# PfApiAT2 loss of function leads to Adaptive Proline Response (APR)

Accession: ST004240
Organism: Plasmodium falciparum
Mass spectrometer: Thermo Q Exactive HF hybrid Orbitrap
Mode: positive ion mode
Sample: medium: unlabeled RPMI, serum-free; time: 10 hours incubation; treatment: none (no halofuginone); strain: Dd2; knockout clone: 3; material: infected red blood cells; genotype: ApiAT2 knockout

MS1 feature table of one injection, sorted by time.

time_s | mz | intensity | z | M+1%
418 | 204.226 | 2.9e5 | - | -
419 | 124.087 | 3.6e6 | - | -
419 | 343.295 | 1.9e6 | 1 | 24
419 | 335.313 | 1.9e6 | - | -
419 | 186.214 | 3.1e5 | - | -
420 | 75.100 | 1.2e6 | - | -
420 | 292.132 | 1.5e6 | 1 | 14
420 | 226.951 | 3.4e5 | - | -
420 | 83.060 | 6.3e5 | - | -
420 | 86.096 | 4.0e5 | - | -
421 | 124.087 | 2.1e6 | - | -
421 | 75.100 | 9.5e5 | - | -
421 | 132.102 | 2.3e6 | - | -
421 | 72.081 | 5.3e5 | - | -
422 | 102.128 | 1.2e6 | - | -
422 | 90.519 | 5.3e5 | - | -
422 | 150.127 | 4.9e5 | 1 | 14
422 | 90.183 | 4.4e5 | - | -
422 | 83.060 | 4.3e5 | - | -
422 | 398.340 | 4.0e5 | 2 | 67
423 | 90.091 | 7.0e5 | 1 | 7
424 | 184.073 | 1.8e6 | 1 | 6
424 | 90.408 | 1.6e6 | - | -
424 | 90.520 | 7.6e5 | - | -
424 | 90.407 | 7.2e5 | - | -
425 | 90.184 | 7.9e5 | - | -
425 | 616.175 | 5.4e5 | 1 | 31
425 | 90.296 | 3.8e5 | - | -
425 | 678.469 | 1.0e6 | 1 | 40
425 | 788.669 | 7.7e5 | 1 | 27
425 | 799.667 | 1.6e6 | - | -
425 | 239.106 | 3.0e5 | - | -
425 | 147.076 | 1.4e6 | 1 | 7
426 | 165.113 | 1.2e6 | - | -
427 | 676.453 | 4.4e5 | - | -
427 | 329.142 | 2.9e5 | 1 | 17
427 | 176.066 | 2.6e6 | 1 | 7
427 | 87.100 | 8.6e5 | - | -
427 | 797.652 | 4.3e5 | - | -
427 | 72.081 | 3.8e5 | - | -
427 | 122.081 | 5.0e5 | - | -
428 | 783.636 | 1.1e6 | 1 | 51
428 | 83.060 | 4.3e5 | - | -
428 | 192.159 | 1.4e6 | 1 | 9
428 | 72.081 | 4.7e5 | 1 | 6
428 | 102.128 | 1.3e6 | - | -
428 | 759.635 | 8.2e5 | 1 | 47
429 | 267.133 | 5.3e5 | - | -
429 | 144.982 | 4.0e5 | - | -
429 | 779.602 | 3.5e5 | 1 | 33
429 | 664.454 | 2.9e5 | - | -
429 | 133.032 | 5.7e5 | - | -
429 | 170.081 | 4.1e5 | 1 | 10
429 | 757.620 | 1.6e6 | 1 | 50
430 | 129.139 | 1.1e6 | 1 | 9
430 | 733.617 | 8.7e5 | 1 | 47
430 | 147.168 | 7.9e5 | - | -
430 | 160.169 | 4.7e5 | - | -
430 | 203.223 | 2.3e6 | 1 | 11
430 | 72.081 | 5.7e5 | - | -
430 | 186.213 | 2.8e5 | - | -
431 | 133.032 | 9.8e5 | 1 | 7
431 | 83.060 | 4.6e5 | - | -
431 | 130.159 | 3.5e6 | - | -
431 | 150.058 | 2.9e6 | 1 | 6
431 | 194.022 | 3.5e5 | - | -
431 | 118.123 | 3.5e5 | - | -
431 | 666.433 | 5.1e5 | - | -
431 | 104.053 | 3.9e5 | - | -
432 | 118.065 | 6.2e5 | - | -
432 | 169.058 | 2.7e5 | - | -
432 | 672.420 | 5.6e5 | 1 | 34
433 | 650.438 | 2.1e6 | 1 | 37
433 | 186.218 | 6.0e5 | - | -
433 | 753.586 | 9.7e5 | 1 | 45
433 | 122.081 | 6.7e5 | - | -
433 | 137.046 | 3.5e5 | - | -
433 | 165.113 | 3.7e6 | 1 | 9
433 | 176.066 | 1.7e6 | 1 | 8
433 | 133.105 | 1.7e6 | - | -
433 | 116.071 | 4.0e5 | - | -
433 | 118.086 | 3.9e5 | - | -
434 | 730.592 | 2.6e6 | - | -
434 | 706.590 | 2.5e6 | - | -
434 | 728.575 | 5.9e5 | - | -
434 | 752.574 | 4.6e5 | - | -
434 | 102.128 | 1.3e6 | - | -
435 | 717.589 | 2.5e6 | 1 | 42
435 | 75.100 | 1.5e6 | - | -
435 | 751.570 | 1.1e6 | - | -
435 | 260.124 | 9.9e5 | 1 | 13
435 | 707.595 | 5.9e5 | - | -
435 | 715.573 | 5.0e5 | 1 | 50
435 | 124.112 | 4.9e5 | - | -
435 | 276.101 | 3.3e5 | - | -
435 | 278.116 | 2.7e5 | - | -
435 | 739.571 | 4.3e5 | 1 | 53
436 | 78.172 | 9.0e5 | - | -
436 | 78.284 | 3.2e5 | - | -
436 | 78.284 | 7.9e5 | - | -
436 | 192.159 | 4.0e5 | 1 | 14
436 | 249.126 | 3.2e5 | 1 | 17
437 | 741.528 | 4.9e5 | 1 | 38
437 | 343.787 | 4.5e5 | 2 | 29
437 | 217.154 | 4.5e5 | 1 | 13
437 | 80.615 | 2.8e5 | - | -
437 | 78.174 | 3.8e6 | - | -
437 | 184.073 | 3.3e6 | 1 | 7
437 | 78.285 | 1.6e6 | - | -
437 | 78.172 | 1.6e6 | - | -
437 | 726.057 | 9.7e5 | 1 | 11
437 | 636.422 | 3.7e5 | 1 | 36
437 | 78.397 | 2.9e5 | - | -
438 | 343.285 | 9.2e5 | - | -
438 | 794.044 | 2.7e5 | - | -
438 | 80.615 | 3.2e5 | - | -
438 | 80.728 | 2.8e5 | - | -
438 | 77.950 | 2.7e5 | - | -
439 | 80.616 | 8.1e5 | - | -
439 | 677.557 | 4.9e5 | 1 | 38
439 | 690.561 | 1.4e6 | 1 | 23
439 | 86.096 | 1.2e6 | - | -
439 | 442.260 | 3.0e5 | 2 | 45
439 | 80.948 | 3.9e5 | - | -
440 | 689.557 | 3.5e6 | - | -
440 | 723.539 | 2.6e6 | 1 | 53
440 | 104.107 | 2.3e6 | 1 | 5
440 | 791.527 | 8.5e5 | - | -
440 | 675.542 | 1.1e6 | 1 | 44
441 | 711.539 | 3.1e6 | 1 | 41
441 | 247.144 | 2.6e6 | 1 | 15
441 | 779.526 | 9.7e5 | 1 | 44
441 | 112.112 | 2.8e5 | - | -
441 | 123.092 | 7.1e5 | - | -
441 | 792.531 | 3.9e5 | - | -
441 | 188.070 | 4.6e5 | - | -
441 | 214.085 | 2.9e5 | - | -
441 | 132.003 | 6.8e5 | - | -
441 | 766.514 | 6.3e5 | 1 | 22
441 | 210.052 | 3.2e5 | - | -
442 | 697.524 | 3.7e6 | 1 | 43
442 | 91.980 | 1.2e6 | - | -
442 | 337.113 | 5.1e5 | - | -
442 | 277.098 | 4.4e5 | - | -
442 | 304.058 | 3.2e5 | - | -
442 | 703.865 | 1.4e6 | - | -
442 | 237.075 | 6.8e5 | - | -
442 | 736.856 | 2.1e6 | 1 | 19
443 | 185.115 | 1.7e6 | - | -
443 | 703.363 | 4.6e5 | - | -
443 | 232.115 | 3.4e5 | - | -
443 | 765.511 | 1.2e6 | - | -
443 | 771.351 | 7.1e5 | - | -
443 | 737.357 | 6.1e5 | - | -
443 | 78.095 | 4.2e5 | - | -
443 | 93.203 | 3.3e5 | - | -
443 | 70.540 | 5.8e5 | - | -
443 | 668.869 | 9.6e5 | 1 | 16
443 | 85.649 | 3.7e5 | - | -
444 | 160.968 | 9.2e5 | - | -
444 | 704.866 | 5.1e5 | - | -
444 | 238.067 | 3.9e5 | - | -
444 | 158.971 | 5.2e5 | - | -
444 | 92.981 | 4.4e5 | - | -
445 | 203.223 | 8.9e5 | - | -
446 | 158.971 | 6.1e5 | - | -
446 | 226.970 | 3.0e5 | - | -
446 | 430.944 | 2.8e5 | - | -
447 | 72.081 | 4.3e5 | - | -
449 | 146.165 | 2.8e6 | - | -
449 | 130.159 | 2.0e6 | - | -
450 | 103.131 | 3.4e6 | - | -
450 | 218.919 | 3.6e5 | - | -
450 | 259.128 | 2.9e5 | - | -
450 | 327.090 | 4.3e5 | - | -
450 | 395.077 | 2.8e5 | - | -
450 | 130.159 | 2.5e6 | - | -
450 | 114.128 | 9.2e5 | - | -
450 | 75.100 | 8.7e5 | - | -
450 | 305.108 | 6.3e5 | 1 | 14
451 | 126.137 | 1.1e6 | - | -
451 | 283.126 | 1.1e6 | 1 | 14
451 | 80.131 | 6.7e5 | - | -
451 | 261.144 | 2.0e6 | 1 | 13
451 | 83.060 | 6.0e5 | - | -
451 | 214.085 | 5.4e5 | - | -
451 | 145.108 | 3.2e5 | - | -
451 | 103.131 | 1.9e6 | - | -
451 | 216.922 | 1.0e6 | - | -
451 | 75.100 | 1.0e6 | - | -
451 | 80.948 | 5.6e5 | - | -
451 | 151.084 | 3.2e5 | - | -
452 | 403.197 | 2.7e5 | 1 | 21
452 | 130.159 | 3.0e6 | - | -
452 | 298.024 | 2.5e6 | - | -
452 | 233.113 | 1.3e6 | 1 | 12
452 | 255.095 | 5.5e5 | - | -
452 | 310.139 | 4.8e5 | 1 | 16
452 | 313.074 | 4.7e5 | - | -
452 | 277.077 | 4.7e5 | 1 | 9
452 | 332.121 | 3.9e5 | - | -
452 | 381.061 | 2.9e5 | - | -
452 | 142.948 | 1.1e6 | - | -
453 | 269.110 | 1.5e6 | 1 | 15
453 | 291.092 | 8.0e5 | 1 | 15
453 | 230.037 | 3.5e5 | - | -
453 | 247.128 | 3.1e6 | 1 | 12
453 | 132.102 | 5.6e5 | - | -
454 | 229.154 | 1.0e6 | 1 | 16
454 | 81.134 | 2.7e5 | - | -
454 | 306.075 | 2.4e6 | 1 | 9
454 | 238.087 | 4.5e5 | - | -
454 | 377.148 | 4.0e5 | - | -
454 | 125.130 | 3.6e5 | - | -
454 | 80.948 | 3.4e5 | - | -
454 | 195.003 | 2.7e5 | - | -
454 | 214.079 | 2.7e5 | - | -
454 | 385.198 | 2.7e5 | - | -
455 | 216.984 | 3.1e5 | - | -
455 | 75.100 | 1.3e6 | - | -
455 | 184.108 | 4.1e5 | - | -
455 | 508.376 | 3.5e5 | 1 | 31
455 | 110.097 | 1.0e6 | - | -
455 | 219.134 | 4.5e5 | 1 | 10
455 | 371.035 | 3.5e5 | - | -
455 | 104.107 | 1.4e6 | - | -
455 | 322.886 | 4.8e5 | - | -
455 | 199.144 | 3.0e5 | - | -
456 | 102.128 | 3.8e6 | - | -
456 | 300.904 | 4.6e5 | - | -
456 | 349.054 | 4.1e5 | 1 | 13
456 | 130.159 | 3.7e6 | 1 | 9
456 | 165.113 | 3.1e6 | 1 | 9
456 | 254.899 | 7.4e5 | - | -
456 | 86.096 | 3.4e5 | - | -
456 | 186.213 | 3.3e5 | - | -
456 | 232.917 | 1.4e6 | 1 | 2
456 | 83.060 | 6.8e5 | - | -
456 | 616.357 | 4.4e5 | 1 | 33
456 | 684.344 | 3.1e5 | 1 | 34
457 | 144.982 | 1.0e6 | - | -
457 | 233.087 | 5.3e5 | 1 | 11
457 | 124.087 | 5.3e5 | - | -
457 | 137.046 | 3.5e5 | - | -
457 | 199.180 | 3.0e5 | - | -
457 | 130.159 | 3.9e6 | - | -
457 | 284.888 | 6.5e5 | - | -
457 | 124.938 | 5.7e5 | - | -
457 | 247.166 | 4.6e5 | - | -
457 | 285.334 | 3.1e5 | - | -
457 | 230.140 | 3.0e5 | 1 | 17
457 | 75.100 | 1.5e6 | - | -
457 | 335.313 | 1.5e6 | - | -
457 | 211.105 | 8.7e5 | 1 | 9
457 | 186.230 | 3.5e5 | - | -
458 | 189.123 | 3.6e6 | 1 | 10
458 | 87.044 | 1.4e6 | - | -
458 | 202.216 | 1.2e6 | 1 | 11
458 | 262.906 | 1.2e6 | - | -
458 | 146.980 | 4.3e5 | - | -
458 | 186.214 | 3.2e5 | - | -
458 | 382.865 | 3.1e5 | - | -
458 | 164.128 | 3.0e5 | - | -
458 | 110.097 | 3.3e6 | 1 | 9
458 | 594.376 | 4.0e5 | - | -
458 | 188.228 | 3.7e5 | - | -
458 | 146.165 | 1.4e6 | - | -
458 | 118.123 | 1.1e6 | - | -
458 | 632.331 | 4.3e5 | 1 | 25
459 | 90.091 | 2.8e5 | - | -
459 | 75.100 | 1.3e6 | - | -
459 | 148.034 | 8.3e5 | 1 | 7
459 | 278.880 | 4.6e5 | - | -
459 | 229.154 | 3.4e5 | - | -
459 | 180.904 | 2.8e6 | - | -
459 | 242.925 | 1.2e6 | - | -
459 | 106.086 | 6.2e5 | - | -
459 | 248.891 | 5.6e5 | - | -
459 | 532.316 | 5.5e5 | 1 | 31
460 | 158.922 | 1.8e6 | - | -
460 | 552.262 | 6.6e5 | - | -
460 | 494.360 | 3.5e5 | 1 | 31
460 | 514.305 | 3.4e5 | 1 | 24
460 | 164.008 | 8.9e5 | - | -
460 | 522.355 | 6.9e5 | 1 | 35
460 | 294.854 | 3.1e5 | - | -
460 | 148.060 | 2.8e6 | - | -
460 | 560.310 | 1.3e6 | 1 | 28
460 | 264.865 | 6.1e5 | - | -
460 | 106.951 | 5.5e5 | - | -
461 | 258.899 | 2.1e6 | 1 | 4
461 | 179.982 | 1.5e6 | 1 | 4
461 | 130.050 | 1.1e6 | - | -
461 | 198.876 | 6.3e5 | - | -
461 | 348.826 | 3.2e5 | - | -
461 | 518.300 | 8.8e5 | - | -
461 | 280.838 | 7.3e5 | - | -
461 | 342.860 | 3.8e5 | - | -
461 | 448.761 | 3.0e5 | - | -
461 | 176.894 | 6.9e5 | - | -
461 | 364.800 | 6.6e5 | - | -
461 | 123.928 | 5.9e5 | - | -
461 | 480.344 | 5.6e5 | 1 | 35
461 | 426.821 | 5.2e5 | 1 | 8
461 | 122.920 | 3.9e5 | - | -
462 | 190.912 | 3.0e6 | 1 | 3
462 | 87.044 | 2.1e6 | - | -
462 | 510.783 | 4.6e5 | - | -
462 | 214.850 | 1.8e6 | - | -
462 | 442.795 | 1.5e6 | 1 | 7
462 | 358.834 | 1.3e6 | 1 | 7
462 | 382.772 | 3.6e5 | - | -
462 | 298.811 | 3.3e5 | - | -
462 | 380.774 | 1.0e6 | - | -
462 | 464.735 | 3.5e5 | - | -
462 | 459.773 | 2.8e5 | - | -
463 | 252.045 | 2.4e6 | 1 | 13
463 | 610.717 | 5.2e5 | - | -
463 | 628.689 | 4.4e5 | - | -
463 | 460.767 | 1.7e6 | 1 | 6
463 | 526.757 | 1.3e6 | 1 | 10
463 | 102.128 | 1.1e6 | - | -
463 | 296.812 | 1.1e6 | - | -
463 | 294.843 | 9.5e5 | - | -
463 | 626.691 | 7.4e5 | - | -
463 | 710.652 | 4.5e5 | 1 | 14
463 | 458.769 | 3.7e6 | - | -
463 | 542.731 | 3.4e6 | 1 | 10
463 | 374.808 | 1.6e6 | 1 | 5
463 | 126.921 | 4.8e5 | - | -
463 | 210.882 | 4.8e5 | - | -
463 | 546.727 | 3.9e5 | - | -
463 | 694.678 | 3.7e5 | - | -
463 | 548.697 | 3.0e5 | - | -
463 | 372.116 | 5.8e5 | 1 | 18
463 | 794.614 | 3.5e5 | - | -
463 | 681.733 | 3.1e5 | - | -
464 | 429.850 | 1.1e6 | 1 | 10
464 | 597.773 | 1.0e6 | 1 | 11
464 | 513.812 | 9.6e5 | 1 | 10
464 | 581.799 | 4.8e5 | - | -
464 | 331.913 | 3.9e5 | - | -
464 | 334.160 | 3.8e5 | 1 | 14
464 | 410.072 | 3.5e5 | - | -
464 | 484.892 | 3.0e5 | - | -
464 | 408.980 | 2.7e5 | - | -
464 | 245.954 | 2.1e6 | 1 | 6
464 | 329.915 | 1.7e6 | - | -
464 | 413.876 | 6.0e5 | 1 | 13
464 | 497.838 | 4.9e5 | - | -
464 | 201.089 | 4.7e5 | 1 | 10
464 | 446.936 | 3.3e5 | - | -
464 | 397.860 | 3.3e5 | - | -
464 | 525.374 | 3.0e5 | 1 | 23
465 | 562.326 | 2.4e6 | 1 | 25
465 | 207.998 | 1.7e6 | - | -
465 | 84.044 | 9.3e5 | - | -
465 | 123.928 | 6.8e5 | - | -
465 | 104.107 | 2.5e6 | - | -
465 | 102.055 | 1.3e6 | - | -
465 | 197.975 | 3.6e5 | - | -
465 | 524.371 | 9.8e5 | - | -
465 | 476.250 | 9.4e5 | - | -
465 | 514.206 | 4.8e5 | 1 | 26
465 | 552.162 | 3.0e5 | - | -
466 | 195.977 | 2.3e6 | 1 | 5
466 | 120.066 | 1.2e6 | 1 | 6
466 | 114.893 | 4.3e5 | - | -
466 | 112.896 | 1.5e6 | - | -
466 | 264.844 | 3.0e5 | - | -
466 | 130.159 | 2.0e6 | - | -
466 | 538.246 | 2.8e5 | - | -
467 | 120.066 | 1.4e6 | - | -
467 | 106.050 | 8.0e5 | - | -
467 | 102.128 | 2.2e6 | - | -
467 | 291.050 | 4.2e5 | 1 | 13
468 | 253.094 | 6.9e5 | 1 | 13
468 | 180.003 | 4.0e5 | - | -
468 | 504.285 | 7.4e5 | 1 | 29
468 | 112.896 | 9.8e5 | - | -
468 | 466.329 | 5.8e5 | 1 | 27
468 | 72.081 | 3.5e5 | - | -
468 | 181.961 | 2.3e6 | 1 | 4
469 | 130.159 | 3.0e6 | - | -
469 | 106.050 | 1.7e6 | - | -
469 | 165.988 | 8.6e5 | - | -
469 | 180.904 | 7.7e5 | - | -
470 | 102.128 | 2.7e6 | - | -
470 | 158.922 | 7.4e5 | - | -
470 | 235.092 | 6.4e5 | - | -
470 | 83.060 | 4.5e5 | - | -
470 | 130.159 | 3.4e6 | - | -
470 | 188.068 | 2.3e6 | 1 | 7
470 | 301.094 | 6.8e5 | 1 | 13
470 | 242.925 | 5.5e5 | - | -
470 | 132.102 | 4.5e5 | - | -
470 | 205.118 | 4.3e5 | - | -
471 | 164.128 | 1.9e6 | 1 | 9
471 | 144.982 | 9.3e5 | 1 | 6
471 | 172.094 | 8.6e5 | 1 | 7
